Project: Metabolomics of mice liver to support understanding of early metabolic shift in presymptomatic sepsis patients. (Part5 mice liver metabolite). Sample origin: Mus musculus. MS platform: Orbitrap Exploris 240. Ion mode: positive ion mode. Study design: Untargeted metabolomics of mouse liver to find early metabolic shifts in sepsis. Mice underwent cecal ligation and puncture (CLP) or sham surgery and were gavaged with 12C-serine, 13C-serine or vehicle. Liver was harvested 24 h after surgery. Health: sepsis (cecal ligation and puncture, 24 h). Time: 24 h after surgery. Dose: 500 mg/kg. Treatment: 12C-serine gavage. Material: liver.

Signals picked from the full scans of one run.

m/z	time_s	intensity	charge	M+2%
481.818	665	2.4e5	-	-
496.340	666	6.7e5	1	-
908.552	666	3.4e5	1	-
71.086	666	2.6e5	-	-
463.293	666	1.9e5	-	-
413.266	666	1.0e6	1	-
429.240	666	2.2e5	-	-
556.442	667	1.1e6	1	-
452.358	668	1.3e5	-	-
512.416	668	1.3e6	1	-
864.526	668	4.4e5	1	-
294.920	668	4.4e5	-	-
628.464	668	2.1e5	1	-
312.363	668	1.8e5	-	-
358.368	668	1.6e5	-	-
468.390	670	1.2e6	1	-
820.500	670	4.4e5	1	18
471.796	671	1.3e6	-	-
294.920	671	4.7e5	-	-
507.793	671	4.2e5	-	-
521.773	671	3.7e5	-	-
292.285	671	3.3e5	-	-
297.240	671	1.7e5	-	-
637.306	672	2.5e5	1	-
584.437	672	2.2e5	1	-
675.262	672	1.2e5	-	-
424.363	672	1.2e6	1	-
776.474	672	4.6e5	1	-
659.288	672	3.9e5	-	-
380.337	673	9.3e5	1	-
363.311	673	5.9e5	1	-
389.306	673	1.3e5	-	-
319.284	674	8.4e5	1	-
336.311	674	6.5e5	1	-
540.411	674	2.4e5	-	-
499.314	675	1.3e5	-	-
732.448	675	3.5e5	1	-
309.240	676	1.6e5	-	-
470.351	676	1.3e5	-	-
269.248	677	3.9e5	-	-
